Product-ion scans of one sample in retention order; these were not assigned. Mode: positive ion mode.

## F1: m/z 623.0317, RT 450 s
| m/z | rel. int. |
|---|---|
| 331.951 | 13 |
| 393.968 | 26 |
| 413.976 | 16 |
| 415.973 | 14 |
| 455.982 | 19 |
| 475.988 | 18 |
| 477.991 | 31 |
| 540.004 | 84 |
| 558.021 | 32 |
| 623.028 | 100 |

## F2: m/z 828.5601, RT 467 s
| m/z | rel. int. |
|---|---|
| 146.981 | 23 |
| 184.073 | 100 |
| 216.942 | 7 |
| 226.947 | 10 |
| 623.509 | 10 |
| 645.482 | 16 |
| 646.493 | 10 |
| 649.515 | 7 |
| 770.492 | 7 |
| 773.475 | 6 |

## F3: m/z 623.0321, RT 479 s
| m/z | rel. int. |
|---|---|
| 393.971 | 25 |
| 413.981 | 19 |
| 415.976 | 16 |
| 455.990 | 25 |
| 475.986 | 20 |
| 477.991 | 49 |
| 540.005 | 100 |
| 541.005 | 13 |
| 558.017 | 42 |
| 623.028 | 93 |

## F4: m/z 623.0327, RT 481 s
| m/z | rel. int. |
|---|---|
| 331.956 | 22 |
| 351.958 | 15 |
| 393.974 | 20 |
| 413.972 | 19 |
| 455.978 | 24 |
| 475.991 | 21 |
| 477.992 | 42 |
| 540.005 | 99 |
| 558.019 | 40 |
| 623.027 | 100 |

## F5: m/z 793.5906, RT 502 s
| m/z | rel. int. |
|---|---|
| 146.978 | 18 |
| 164.009 | 8 |
| 184.073 | 100 |
| 185.081 | 7 |
| 200.947 | 5 |
| 587.546 | 5 |
| 649.512 | 4 |
| 651.534 | 11 |
| 733.516 | 11 |
| 793.593 | 6 |

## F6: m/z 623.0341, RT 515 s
| m/z | rel. int. |
|---|---|
| 226.949 | 18 |
| 331.948 | 21 |
| 393.968 | 21 |
| 415.968 | 16 |
| 455.984 | 18 |
| 475.996 | 23 |
| 477.990 | 41 |
| 540.001 | 88 |
| 558.027 | 27 |
| 623.032 | 100 |

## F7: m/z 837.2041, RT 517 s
| m/z | rel. int. |
|---|---|
| 146.982 | 21 |
| 158.967 | 11 |
| 184.072 | 100 |
| 200.953 | 7 |
| 226.951 | 41 |
| 239.094 | 8 |
| 300.062 | 7 |
| 355.069 | 8 |
| 362.930 | 9 |
| 837.199 | 72 |

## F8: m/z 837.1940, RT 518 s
| m/z | rel. int. |
|---|---|
| 146.979 | 21 |
| 184.071 | 100 |
| 185.069 | 12 |
| 200.954 | 14 |
| 226.952 | 70 |
| 239.100 | 15 |
| 299.067 | 9 |
| 357.060 | 10 |
| 362.929 | 10 |
| 837.201 | 77 |

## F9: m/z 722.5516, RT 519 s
| m/z | rel. int. |
|---|---|
| 135.000 | 6 |
| 174.957 | 8 |
| 184.071 | 30 |
| 200.943 | 6 |
| 216.924 | 5 |
| 226.957 | 10 |
| 542.491 | 14 |
| 578.497 | 5 |
| 666.482 | 8 |
| 722.555 | 100 |

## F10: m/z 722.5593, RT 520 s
| m/z | rel. int. |
|---|---|
| 158.960 | 16 |
| 184.070 | 33 |
| 190.924 | 8 |
| 200.954 | 13 |
| 226.948 | 8 |
| 244.976 | 16 |
| 352.895 | 7 |
| 542.480 | 10 |
| 578.529 | 11 |
| 722.558 | 100 |

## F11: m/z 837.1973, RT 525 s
| m/z | rel. int. |
|---|---|
| 146.979 | 13 |
| 167.057 | 8 |
| 184.073 | 56 |
| 226.951 | 24 |
| 239.086 | 14 |
| 240.095 | 8 |
| 299.068 | 16 |
| 300.061 | 13 |
| 355.071 | 12 |
| 837.194 | 100 |

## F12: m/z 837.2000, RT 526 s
| m/z | rel. int. |
|---|---|
| 146.978 | 10 |
| 167.057 | 15 |
| 184.073 | 47 |
| 226.949 | 33 |
| 239.094 | 14 |
| 299.060 | 11 |
| 300.058 | 9 |
| 355.070 | 13 |
| 356.067 | 16 |
| 837.193 | 100 |

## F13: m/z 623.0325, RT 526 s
| m/z | rel. int. |
|---|---|
| 216.921 | 31 |
| 226.944 | 25 |
| 413.970 | 26 |
| 455.973 | 52 |
| 477.990 | 48 |
| 540.005 | 100 |
| 541.013 | 27 |
| 558.018 | 37 |
| 620.111 | 23 |
| 623.037 | 97 |

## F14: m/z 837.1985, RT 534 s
| m/z | rel. int. |
|---|---|
| 167.056 | 9 |
| 184.073 | 9 |
| 226.951 | 13 |
| 239.095 | 14 |
| 299.057 | 15 |
| 301.058 | 9 |
| 355.072 | 11 |
| 356.074 | 10 |
| 357.068 | 10 |
| 837.198 | 100 |

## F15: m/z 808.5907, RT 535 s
| m/z | rel. int. |
|---|---|
| 146.978 | 25 |
| 158.963 | 6 |
| 164.998 | 6 |
| 184.073 | 100 |
| 185.073 | 13 |
| 200.953 | 11 |
| 216.920 | 8 |
| 226.952 | 11 |
| 625.514 | 9 |
| 749.513 | 11 |

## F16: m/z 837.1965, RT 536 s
| m/z | rel. int. |
|---|---|
| 167.055 | 9 |
| 184.074 | 11 |
| 226.951 | 12 |
| 239.096 | 15 |
| 299.059 | 14 |
| 300.062 | 8 |
| 355.067 | 12 |
| 356.068 | 9 |
| 357.068 | 11 |
| 837.196 | 100 |

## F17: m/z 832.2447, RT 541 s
| m/z | rel. int. |
|---|---|
| 167.054 | 44 |
| 225.043 | 27 |
| 239.094 | 88 |
| 285.011 | 24 |
| 299.059 | 95 |
| 300.066 | 23 |
| 355.068 | 100 |
| 356.072 | 54 |
| 359.027 | 38 |
| 415.036 | 24 |

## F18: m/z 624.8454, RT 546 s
| m/z | rel. int. |
|---|---|
| 158.958 | 5 |
| 216.921 | 12 |
| 218.920 | 5 |
| 226.953 | 22 |
| 475.995 | 5 |
| 477.984 | 7 |
| 540.006 | 21 |
| 558.007 | 7 |
| 622.031 | 100 |
| 623.032 | 20 |

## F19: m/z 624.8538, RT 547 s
| m/z | rel. int. |
|---|---|
| 158.959 | 9 |
| 216.922 | 13 |
| 218.913 | 4 |
| 226.954 | 20 |
| 373.965 | 4 |
| 455.972 | 7 |
| 477.990 | 10 |
| 539.997 | 12 |
| 622.031 | 100 |
| 623.031 | 23 |

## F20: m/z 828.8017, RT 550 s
| m/z | rel. int. |
|---|---|
| 167.055 | 40 |
| 216.923 | 56 |
| 225.044 | 37 |
| 226.952 | 62 |
| 239.092 | 85 |
| 299.061 | 100 |
| 355.070 | 100 |
| 359.026 | 44 |
| 373.078 | 26 |
| 415.034 | 27 |

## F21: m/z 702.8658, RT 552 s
| m/z | rel. int. |
|---|---|
| 135.000 | 6 |
| 158.961 | 48 |
| 184.072 | 40 |
| 185.063 | 8 |
| 216.916 | 8 |
| 226.908 | 16 |
| 226.954 | 100 |
| 294.937 | 13 |
| 362.919 | 20 |
| 568.873 | 7 |

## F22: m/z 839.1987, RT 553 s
| m/z | rel. int. |
|---|---|
| 146.969 | 5 |
| 167.052 | 5 |
| 200.951 | 5 |
| 216.915 | 6 |
| 226.945 | 19 |
| 300.058 | 6 |
| 357.070 | 7 |
| 358.060 | 5 |
| 837.195 | 100 |
| 839.200 | 78 |

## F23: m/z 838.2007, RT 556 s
| m/z | rel. int. |
|---|---|
| 167.049 | 15 |
| 226.951 | 77 |
| 240.093 | 16 |
| 299.062 | 17 |
| 300.063 | 18 |
| 301.055 | 19 |
| 355.075 | 13 |
| 357.071 | 21 |
| 362.920 | 16 |
| 838.198 | 100 |

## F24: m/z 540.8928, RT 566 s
| m/z | rel. int. |
|---|---|
| 135.002 | 15 |
| 200.951 | 100 |
| 252.274 | 10 |
| 264.270 | 64 |
| 265.266 | 11 |
| 270.974 | 7 |
| 282.254 | 7 |
| 282.284 | 7 |
| 311.297 | 6 |
| 336.932 | 17 |

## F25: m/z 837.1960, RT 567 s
| m/z | rel. int. |
|---|---|
| 184.076 | 14 |
| 226.951 | 85 |
| 239.099 | 12 |
| 299.060 | 23 |
| 301.062 | 11 |
| 355.072 | 12 |
| 356.062 | 14 |
| 362.923 | 23 |
| 430.911 | 13 |
| 837.201 | 100 |

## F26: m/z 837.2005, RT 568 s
| m/z | rel. int. |
|---|---|
| 158.964 | 16 |
| 167.054 | 14 |
| 200.949 | 13 |
| 226.952 | 98 |
| 300.058 | 10 |
| 355.074 | 15 |
| 356.073 | 11 |
| 362.926 | 30 |
| 430.910 | 12 |
| 837.195 | 100 |

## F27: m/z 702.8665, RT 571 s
| m/z | rel. int. |
|---|---|
| 158.962 | 33 |
| 184.070 | 18 |
| 200.952 | 9 |
| 216.923 | 7 |
| 226.881 | 4 |
| 226.949 | 100 |
| 227.955 | 7 |
| 294.941 | 8 |
| 362.919 | 10 |
| 430.900 | 4 |

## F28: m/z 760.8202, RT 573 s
| m/z | rel. int. |
|---|---|
| 158.959 | 16 |
| 184.071 | 100 |
| 200.949 | 14 |
| 216.920 | 47 |
| 218.919 | 14 |
| 226.951 | 79 |
| 352.898 | 18 |
| 355.068 | 9 |
| 362.925 | 9 |
| 420.874 | 8 |

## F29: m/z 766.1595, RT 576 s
| m/z | rel. int. |
|---|---|
| 158.961 | 27 |
| 184.073 | 31 |
| 200.951 | 21 |
| 216.925 | 15 |
| 218.919 | 20 |
| 226.953 | 100 |
| 270.980 | 14 |
| 294.937 | 13 |
| 362.924 | 23 |
| 766.149 | 36 |

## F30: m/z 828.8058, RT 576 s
| m/z | rel. int. |
|---|---|
| 158.960 | 20 |
| 200.950 | 9 |
| 216.922 | 48 |
| 218.919 | 12 |
| 226.952 | 100 |
| 239.092 | 17 |
| 352.894 | 22 |
| 354.887 | 10 |
| 362.927 | 10 |
| 420.886 | 16 |

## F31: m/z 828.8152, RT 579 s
| m/z | rel. int. |
|---|---|
| 158.961 | 12 |
| 200.951 | 12 |
| 216.920 | 44 |
| 218.918 | 10 |
| 226.949 | 100 |
| 294.939 | 9 |
| 352.894 | 28 |
| 354.882 | 12 |
| 420.885 | 14 |
| 422.872 | 9 |

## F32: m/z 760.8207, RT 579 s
| m/z | rel. int. |
|---|---|
| 158.960 | 21 |
| 184.072 | 100 |
| 200.954 | 10 |
| 216.921 | 40 |
| 218.915 | 8 |
| 226.948 | 51 |
| 336.926 | 7 |
| 352.898 | 9 |
| 354.886 | 7 |
| 362.926 | 8 |

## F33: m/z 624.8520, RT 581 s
| m/z | rel. int. |
|---|---|
| 158.960 | 31 |
| 216.922 | 30 |
| 218.921 | 9 |
| 226.950 | 40 |
| 455.988 | 8 |
| 539.979 | 13 |
| 540.010 | 11 |
| 621.875 | 9 |
| 622.026 | 100 |
| 623.035 | 23 |

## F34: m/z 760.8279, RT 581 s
| m/z | rel. int. |
|---|---|
| 158.965 | 17 |
| 184.070 | 78 |
| 200.954 | 11 |
| 216.924 | 38 |
| 218.915 | 17 |
| 226.950 | 100 |
| 294.938 | 10 |
| 352.896 | 19 |
| 420.855 | 9 |
| 472.905 | 9 |

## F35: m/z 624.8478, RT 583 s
| m/z | rel. int. |
|---|---|
| 158.961 | 28 |
| 200.955 | 9 |
| 216.921 | 42 |
| 218.922 | 11 |
| 226.897 | 8 |
| 226.950 | 83 |
| 476.005 | 8 |
| 539.999 | 16 |
| 622.031 | 100 |
| 623.036 | 27 |

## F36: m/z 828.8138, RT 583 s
| m/z | rel. int. |
|---|---|
| 158.961 | 16 |
| 200.946 | 15 |
| 216.920 | 45 |
| 218.923 | 23 |
| 226.950 | 100 |
| 294.934 | 13 |
| 336.920 | 13 |
| 352.894 | 16 |
| 362.928 | 17 |
| 420.891 | 11 |

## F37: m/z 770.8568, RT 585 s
| m/z | rel. int. |
|---|---|
| 158.935 | 4 |
| 158.965 | 22 |
| 184.074 | 20 |
| 226.951 | 100 |
| 227.948 | 4 |
| 294.937 | 9 |
| 336.923 | 4 |
| 362.924 | 10 |
| 430.920 | 6 |
| 731.493 | 4 |

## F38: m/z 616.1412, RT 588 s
| m/z | rel. int. |
|---|---|
| 239.094 | 20 |
| 240.096 | 23 |
| 241.090 | 31 |
| 300.059 | 19 |
| 301.057 | 25 |
| 356.070 | 22 |
| 357.066 | 38 |
| 358.063 | 27 |
| 359.062 | 24 |
| 616.140 | 100 |

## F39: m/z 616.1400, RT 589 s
| m/z | rel. int. |
|---|---|
| 158.965 | 19 |
| 167.056 | 16 |
| 216.919 | 19 |
| 239.096 | 25 |
| 241.093 | 19 |
| 287.005 | 20 |
| 356.063 | 23 |
| 357.060 | 27 |
| 358.069 | 29 |
| 616.142 | 100 |

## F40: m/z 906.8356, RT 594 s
| m/z | rel. int. |
|---|---|
| 158.962 | 15 |
| 216.923 | 16 |
| 226.863 | 5 |
| 226.951 | 100 |
| 294.936 | 13 |
| 352.884 | 5 |
| 362.926 | 38 |
| 430.915 | 24 |
| 431.926 | 7 |
| 566.881 | 7 |

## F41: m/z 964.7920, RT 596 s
| m/z | rel. int. |
|---|---|
| 158.965 | 21 |
| 216.921 | 34 |
| 226.952 | 100 |
| 336.925 | 11 |
| 352.873 | 15 |
| 352.898 | 17 |
| 362.916 | 16 |
| 420.890 | 40 |
| 422.874 | 15 |
| 556.855 | 10 |

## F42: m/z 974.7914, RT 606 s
| m/z | rel. int. |
|---|---|
| 135.000 | 8 |
| 158.962 | 18 |
| 216.924 | 10 |
| 226.949 | 100 |
| 227.953 | 12 |
| 294.936 | 20 |
| 362.926 | 60 |
| 430.914 | 47 |
| 498.897 | 24 |
| 540.898 | 10 |

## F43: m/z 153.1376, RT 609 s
| m/z | rel. int. |
|---|---|
| 96.043 | 8 |
| 96.084 | 9 |
| 123.085 | 5 |
| 125.101 | 11 |
| 138.112 | 5 |
| 153.137 | 100 |

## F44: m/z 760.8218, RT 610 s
| m/z | rel. int. |
|---|---|
| 134.998 | 9 |
| 158.964 | 25 |
| 184.071 | 57 |
| 200.952 | 18 |
| 216.922 | 77 |
| 218.917 | 24 |
| 226.950 | 100 |
| 352.895 | 22 |
| 362.931 | 12 |
| 420.890 | 15 |

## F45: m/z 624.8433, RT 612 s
| m/z | rel. int. |
|---|---|
| 158.963 | 37 |
| 200.948 | 8 |
| 216.923 | 27 |
| 218.918 | 12 |
| 226.947 | 67 |
| 455.984 | 5 |
| 477.987 | 9 |
| 539.999 | 9 |
| 622.029 | 100 |
| 623.047 | 13 |

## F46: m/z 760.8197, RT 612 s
| m/z | rel. int. |
|---|---|
| 158.963 | 18 |
| 184.071 | 52 |
| 200.948 | 13 |
| 216.920 | 40 |
| 218.922 | 16 |
| 226.950 | 100 |
| 294.945 | 8 |
| 352.889 | 18 |
| 420.895 | 9 |
| 430.908 | 9 |

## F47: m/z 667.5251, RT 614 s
| m/z | rel. int. |
|---|---|
| 158.965 | 30 |
| 192.917 | 8 |
| 200.946 | 27 |
| 226.951 | 100 |
| 258.960 | 9 |
| 260.936 | 8 |
| 270.972 | 13 |
| 311.294 | 52 |
| 312.287 | 11 |
| 667.516 | 67 |

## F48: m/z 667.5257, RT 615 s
| m/z | rel. int. |
|---|---|
| 135.003 | 25 |
| 158.962 | 33 |
| 190.927 | 17 |
| 200.948 | 61 |
| 226.953 | 100 |
| 268.938 | 9 |
| 270.975 | 9 |
| 311.290 | 59 |
| 312.292 | 9 |
| 667.534 | 49 |

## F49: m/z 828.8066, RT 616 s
| m/z | rel. int. |
|---|---|
| 134.999 | 8 |
| 158.958 | 13 |
| 200.953 | 13 |
| 216.923 | 48 |
| 218.918 | 15 |
| 226.949 | 100 |
| 352.893 | 18 |
| 354.890 | 10 |
| 362.925 | 14 |
| 420.886 | 21 |

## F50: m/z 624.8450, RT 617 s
| m/z | rel. int. |
|---|---|
| 158.964 | 27 |
| 200.944 | 11 |
| 216.919 | 27 |
| 218.916 | 10 |
| 226.950 | 66 |
| 475.979 | 9 |
| 540.009 | 14 |
| 541.009 | 8 |
| 622.029 | 100 |
| 623.039 | 36 |

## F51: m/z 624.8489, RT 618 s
| m/z | rel. int. |
|---|---|
| 158.963 | 17 |
| 216.921 | 33 |
| 226.949 | 56 |
| 455.979 | 10 |
| 475.995 | 12 |
| 477.980 | 13 |
| 540.003 | 22 |
| 622.021 | 100 |
| 622.979 | 10 |
| 623.021 | 25 |

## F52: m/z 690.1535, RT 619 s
| m/z | rel. int. |
|---|---|
| 167.055 | 13 |
| 216.920 | 47 |
| 225.044 | 15 |
| 226.946 | 68 |
| 239.090 | 13 |
| 241.090 | 20 |
| 357.063 | 13 |
| 359.024 | 17 |
| 361.018 | 15 |
| 690.153 | 100 |

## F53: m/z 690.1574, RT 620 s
| m/z | rel. int. |
|---|---|
| 158.962 | 29 |
| 200.944 | 11 |
| 216.920 | 41 |
| 225.040 | 12 |
| 226.950 | 100 |
| 286.005 | 12 |
| 360.032 | 12 |
| 361.014 | 21 |
| 363.025 | 11 |
| 690.158 | 93 |

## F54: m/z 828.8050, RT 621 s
| m/z | rel. int. |
|---|---|
| 158.962 | 11 |
| 216.922 | 50 |
| 218.917 | 22 |
| 226.949 | 100 |
| 270.973 | 21 |
| 294.942 | 15 |
| 352.894 | 11 |
| 362.926 | 13 |
| 420.878 | 10 |
| 826.719 | 9 |

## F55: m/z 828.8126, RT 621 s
| m/z | rel. int. |
|---|---|
| 158.962 | 11 |
| 200.952 | 15 |
| 216.921 | 35 |
| 218.923 | 7 |
| 226.916 | 8 |
| 226.948 | 100 |
| 294.948 | 10 |
| 352.892 | 11 |
| 362.924 | 9 |
| 420.877 | 12 |

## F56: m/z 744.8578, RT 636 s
| m/z | rel. int. |
|---|---|
| 135.000 | 13 |
| 184.074 | 18 |
| 200.950 | 100 |
| 201.954 | 7 |
| 226.953 | 57 |
| 268.937 | 10 |
| 270.977 | 48 |
| 336.930 | 32 |
| 362.921 | 11 |
| 404.915 | 8 |

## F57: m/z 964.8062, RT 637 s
| m/z | rel. int. |
|---|---|
| 158.961 | 24 |
| 226.951 | 100 |
| 294.930 | 14 |
| 352.900 | 31 |
| 354.897 | 13 |
| 362.926 | 14 |
| 420.887 | 41 |
| 422.876 | 18 |
| 430.902 | 14 |
| 488.870 | 18 |

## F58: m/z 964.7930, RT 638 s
| m/z | rel. int. |
|---|---|
| 200.950 | 10 |
| 216.921 | 17 |
| 226.909 | 15 |
| 226.952 | 100 |
| 294.937 | 16 |
| 352.897 | 19 |
| 362.927 | 26 |
| 420.870 | 17 |
| 430.903 | 11 |
| 488.865 | 12 |

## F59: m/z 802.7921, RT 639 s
| m/z | rel. int. |
|---|---|
| 158.964 | 25 |
| 200.947 | 13 |
| 216.919 | 8 |
| 226.952 | 100 |
| 227.962 | 12 |
| 260.950 | 12 |
| 270.976 | 16 |
| 336.921 | 7 |
| 362.922 | 18 |
| 430.912 | 8 |

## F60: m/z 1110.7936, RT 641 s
| m/z | rel. int. |
|---|---|
| 158.964 | 22 |
| 216.915 | 13 |
| 226.947 | 63 |
| 294.940 | 16 |
| 362.925 | 55 |
| 430.915 | 100 |
| 498.911 | 23 |
| 566.874 | 33 |
| 634.894 | 16 |
| 702.870 | 22 |

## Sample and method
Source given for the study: animalia
Instrument: maXis
Preparation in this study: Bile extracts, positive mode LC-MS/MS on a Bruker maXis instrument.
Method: positive mode LC-MS/MS, maXis
Material: bile
Title: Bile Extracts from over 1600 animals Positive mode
